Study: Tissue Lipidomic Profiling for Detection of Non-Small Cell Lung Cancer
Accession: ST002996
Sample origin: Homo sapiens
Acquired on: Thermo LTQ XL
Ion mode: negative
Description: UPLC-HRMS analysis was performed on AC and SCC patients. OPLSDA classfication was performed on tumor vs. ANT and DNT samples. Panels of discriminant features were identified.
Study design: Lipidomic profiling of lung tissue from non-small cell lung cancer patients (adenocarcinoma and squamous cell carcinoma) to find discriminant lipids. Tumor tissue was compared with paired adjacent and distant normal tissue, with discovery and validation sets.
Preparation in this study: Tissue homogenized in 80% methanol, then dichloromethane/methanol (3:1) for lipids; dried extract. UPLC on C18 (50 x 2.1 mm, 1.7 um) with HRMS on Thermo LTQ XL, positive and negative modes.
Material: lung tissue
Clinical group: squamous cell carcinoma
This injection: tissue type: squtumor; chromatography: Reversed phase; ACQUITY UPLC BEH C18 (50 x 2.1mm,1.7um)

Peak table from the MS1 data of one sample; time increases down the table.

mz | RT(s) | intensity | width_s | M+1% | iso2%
851.5649 | 478 | 1.3e5 | 17 | - | -
201.1456 | 478 | 1.3e5 | 23 | - | -
897.5900 | 478 | 9.8e4 | 6 | - | -
201.3965 | 478 | 6.6e4 | 22 | - | -
744.5563 | 479 | 5.1e5 | 21 | 50 | -
961.6130 | 479 | 1.4e5 | 10 | - | -
898.6201 | 479 | 1.0e5 | 22 | - | -
145.0031 | 479 | 5.8e4 | 15 | - | -
923.5839 | 481 | 9.5e4 | 28 | - | -
673.5023 | 481 | 8.3e4 | 8 | - | -
804.6565 | 482 | 2.7e5 | 24 | - | -
844.5641 | 482 | 1.3e5 | 21 | - | -
816.5538 | 483 | 4.0e5 | 24 | 44 | -
842.5915 | 483 | 9.5e4 | 12 | - | -
175.0607 | 483 | 7.6e4 | 34 | - | -
728.5241 | 484 | 3.0e5 | 17 | 53 | 27
796.5488 | 484 | 2.6e5 | 16 | - | -
702.5460 | 484 | 2.1e5 | 7 | 41 | -
875.5679 | 484 | 1.3e5 | 25 | - | -
117.0187 | 484 | 7.0e4 | 12 | - | -
748.5684 | 484 | 6.0e4 | 13 | - | -
794.5740 | 485 | 1.3e5 | 9 | - | -
972.6195 | 485 | 1.0e5 | 24 | - | -
237.0414 | 485 | 7.3e4 | 10 | - | -
213.6497 | 485 | 4.7e4 | 21 | - | -
939.5984 | 486 | 8.7e4 | 22 | - | -
774.9455 | 486 | 8.2e4 | 13 | - | -
180.0301 | 486 | 6.9e4 | 20 | - | -
101.5088 | 487 | 1.6e5 | 21 | - | -
827.6293 | 487 | 1.4e5 | 14 | 51 | -
176.0456 | 487 | 1.0e5 | 28 | - | -
802.6170 | 487 | 9.2e4 | 16 | - | -
174.0663 | 487 | 5.2e4 | 8 | - | -
922.5791 | 489 | 2.0e5 | 16 | - | -
822.5640 | 489 | 1.9e5 | 20 | - | -
117.0191 | 489 | 1.1e5 | 13 | - | -
255.2328 | 489 | 7.4e4 | 66 | - | -
218.0466 | 489 | 6.3e4 | 45 | - | -
101.5109 | 490 | 2.2e5 | 20 | - | -
173.0459 | 490 | 1.3e5 | 60 | - | -
101.6223 | 490 | 1.2e5 | 17 | - | -
196.0509 | 490 | 8.0e4 | 47 | - | -
866.5878 | 490 | 5.4e4 | 7 | - | -
196.0257 | 490 | 5.4e4 | 8 | - | -
213.0411 | 490 | 4.7e4 | 6 | - | -
862.5981 | 491 | 2.5e5 | 18 | - | -
801.6130 | 491 | 1.6e5 | 21 | - | -
813.5853 | 491 | 1.6e5 | 30 | - | -
101.6203 | 491 | 9.9e4 | 18 | - | -
220.0621 | 491 | 5.5e4 | 22 | - | -
233.0464 | 491 | 5.2e4 | 22 | - | -
133.0224 | 491 | 5.2e4 | 9 | - | -
101.7336 | 491 | 5.0e4 | 13 | - | -
973.6215 | 491 | 4.8e4 | 10 | - | -
141.0195 | 492 | 5.3e5 | 76 | - | -
853.6453 | 492 | 1.8e5 | 10 | - | -
148.0140 | 492 | 8.1e4 | 44 | - | -
297.2435 | 492 | 6.4e4 | 13 | - | -
837.5873 | 492 | 6.2e4 | 17 | - | -
186.0664 | 492 | 5.8e4 | 7 | - | -
649.5142 | 493 | 4.1e5 | 15 | - | -
581.5266 | 493 | 3.7e5 | 23 | - | -
906.6243 | 493 | 3.2e5 | 39 | 65 | -
177.0296 | 493 | 1.0e5 | 40 | - | -
130.0497 | 493 | 9.2e4 | 29 | - | -
189.0409 | 493 | 8.1e4 | 50 | - | -
125.8987 | 493 | 7.7e4 | 16 | - | -
194.0352 | 493 | 6.8e4 | 46 | - | -
728.5585 | 493 | 6.5e4 | 13 | - | -
826.5981 | 493 | 6.1e4 | 24 | - | -
227.0570 | 493 | 5.5e4 | 10 | - | -
196.9097 | 493 | 5.3e4 | 14 | - | -
172.0143 | 493 | 5.0e4 | 13 | - | -
210.0414 | 493 | 4.6e4 | 9 | - | -
863.6017 | 494 | 1.2e5 | 15 | - | -
233.1543 | 494 | 5.9e4 | 23 | - | -
147.0188 | 496 | 1.4e5 | 38 | - | -
117.0191 | 496 | 9.4e4 | 8 | - | -
660.5580 | 496 | 7.7e4 | 12 | - | -
598.5177 | 496 | 7.3e4 | 12 | - | -
186.1127 | 496 | 6.0e4 | 36 | - | -
234.0665 | 496 | 5.7e4 | 22 | - | -
812.5814 | 497 | 3.0e5 | 36 | - | -
131.0352 | 497 | 1.9e5 | 62 | - | -
123.0074 | 497 | 9.6e4 | 61 | - | -
876.6148 | 497 | 8.0e4 | 18 | 57 | -
191.0454 | 497 | 6.8e4 | 31 | - | -
308.0403 | 497 | 5.9e4 | 16 | - | -
185.0813 | 497 | 5.5e4 | 16 | - | -
208.0510 | 497 | 5.4e4 | 14 | - | -
191.0097 | 497 | 5.1e4 | 20 | - | -
164.0344 | 497 | 4.9e4 | 8 | - | -
163.0251 | 498 | 2.4e5 | 16 | - | -
771.5737 | 498 | 1.6e5 | 14 | 31 | -
123.9007 | 498 | 1.4e5 | 36 | - | -
199.0617 | 498 | 8.6e4 | 48 | - | -
842.5752 | 498 | 7.1e4 | 18 | - | -
185.0348 | 498 | 6.9e4 | 69 | - | -
189.0073 | 498 | 5.9e4 | 20 | - | -
232.9879 | 498 | 5.5e4 | 16 | - | -
171.1017 | 498 | 4.8e4 | 14 | - | -
143.0352 | 499 | 1.6e5 | 52 | - | -
786.5650 | 499 | 7.8e4 | 28 | - | -
823.5665 | 499 | 6.5e4 | 9 | - | -
159.0659 | 499 | 6.4e4 | 32 | - | -
883.5349 | 499 | 5.7e4 | 8 | - | -
163.0503 | 500 | 7.5e4 | 36 | - | -
206.0464 | 500 | 6.1e4 | 47 | - | -
239.0571 | 500 | 5.8e4 | 13 | - | -
924.5956 | 501 | 6.5e4 | 18 | - | -
234.0416 | 501 | 6.4e4 | 14 | - | -
173.0347 | 501 | 6.0e4 | 87 | - | -
190.0249 | 501 | 5.1e4 | 14 | - | -
222.0780 | 501 | 5.0e4 | 10 | - | -
580.4949 | 501 | 4.8e4 | 10 | - | -
898.5795 | 502 | 3.6e5 | 23 | 42 | 11
830.5104 | 502 | 1.5e5 | 33 | 57 | -
195.0501 | 502 | 1.0e5 | 12 | - | -
187.0616 | 502 | 9.1e4 | 52 | - | -
103.0386 | 502 | 6.3e4 | 8 | - | -
174.0663 | 502 | 6.0e4 | 31 | - | -
248.0288 | 502 | 6.0e4 | 25 | - | -
130.0214 | 502 | 5.6e4 | 14 | - | -
818.5686 | 504 | 1.4e5 | 10 | 76 | 103
159.0302 | 504 | 1.3e5 | 40 | - | -
874.6183 | 504 | 1.1e5 | 35 | 61 | -
174.0300 | 504 | 9.9e4 | 73 | - | -
163.9072 | 504 | 6.5e4 | 15 | - | -
110.0234 | 504 | 6.1e4 | 28 | - | -
841.5712 | 505 | 3.5e5 | 24 | - | -
930.6080 | 505 | 1.8e5 | 27 | 52 | -
193.0510 | 505 | 9.1e4 | 25 | - | -
207.6498 | 505 | 7.8e4 | 22 | - | -
212.0459 | 505 | 7.6e4 | 44 | - | -
191.0354 | 505 | 6.9e4 | 55 | - | -
208.0621 | 505 | 6.7e4 | 9 | - | -
212.0570 | 505 | 5.4e4 | 12 | - | -
770.5708 | 506 | 2.7e5 | 17 | - | -
167.0353 | 506 | 2.0e5 | 74 | - | -
859.6182 | 506 | 1.9e5 | 24 | - | -
825.5661 | 506 | 1.2e5 | 14 | - | -
761.5179 | 506 | 1.1e5 | 25 | - | -
117.0193 | 506 | 1.0e5 | 12 | - | -
150.0298 | 506 | 7.4e4 | 60 | - | -
210.0415 | 506 | 6.1e4 | 7 | - | -
139.0137 | 506 | 6.0e4 | 24 | - | -
152.0342 | 507 | 1.2e5 | 10 | - | -
147.0294 | 507 | 9.2e4 | 14 | - | -
196.0620 | 507 | 7.4e4 | 72 | - | -
184.0618 | 507 | 6.9e4 | 43 | - | -
278.0394 | 507 | 6.0e4 | 14 | - | -
236.0284 | 507 | 5.6e4 | 12 | - | -
143.0701 | 507 | 4.9e4 | 9 | - | -
163.0026 | 507 | 4.8e4 | 21 | - | -
726.5363 | 508 | 2.9e5 | 31 | 27 | -
157.0509 | 508 | 2.2e5 | 54 | - | -
847.5832 | 508 | 9.9e4 | 30 | - | -
195.0304 | 508 | 8.5e4 | 65 | - | -
187.0141 | 508 | 5.1e4 | 25 | - | -
157.0396 | 509 | 6.7e4 | 46 | - | -
175.0610 | 509 | 6.0e4 | 24 | - | -
202.0251 | 509 | 4.7e4 | 12 | - | -
574.4984 | 511 | 3.6e5 | 20 | 40 | 34
134.0347 | 511 | 2.2e5 | 51 | - | -
225.0124 | 511 | 1.9e5 | 30 | - | -
239.0282 | 511 | 1.8e5 | 36 | - | -
830.5263 | 511 | 1.1e5 | 15 | 50 | -
538.5200 | 511 | 1.1e5 | 25 | - | -
115.0387 | 511 | 6.2e4 | 31 | - | -
118.9912 | 511 | 5.6e4 | 47 | - | -
196.9098 | 511 | 5.5e4 | 5 | - | -
198.0410 | 511 | 5.0e4 | 20 | - | -
209.0661 | 512 | 6.2e4 | 36 | - | -
297.2436 | 512 | 5.9e4 | 12 | - | -
623.5372 | 512 | 4.7e4 | 8 | - | -
690.5087 | 513 | 4.8e5 | 24 | 42 | -
113.9875 | 513 | 1.6e5 | 88 | - | -
868.6077 | 513 | 1.4e5 | 22 | 57 | -
275.0402 | 513 | 8.1e4 | 39 | - | -
773.5981 | 513 | 8.0e4 | 16 | - | -
577.4979 | 513 | 7.1e4 | 16 | - | -
164.0455 | 513 | 6.0e4 | 37 | - | -
146.0348 | 514 | 3.7e5 | 124 | - | -
602.5200 | 514 | 2.4e5 | 23 | - | -
149.0345 | 514 | 1.2e5 | 69 | - | -
132.0554 | 514 | 9.8e4 | 29 | - | -
289.0555 | 514 | 8.1e4 | 36 | - | -
539.5239 | 514 | 6.9e4 | 7 | - | -
125.0231 | 514 | 6.4e4 | 30 | - | -
198.0665 | 514 | 6.4e4 | 40 | - | -
207.0407 | 514 | 5.4e4 | 16 | - | -
117.0192 | 515 | 1.1e5 | 12 | - | -
873.5682 | 515 | 6.0e4 | 7 | - | -
188.0093 | 515 | 5.9e4 | 54 | - | -
240.9266 | 515 | 5.6e4 | 22 | - | -
864.6126 | 516 | 2.8e5 | 59 | 54 | -
163.0251 | 516 | 2.5e5 | 46 | - | -
171.0191 | 516 | 1.3e5 | 48 | - | -
532.9257 | 516 | 6.8e4 | 33 | - | -
248.0824 | 516 | 5.7e4 | 10 | - | -
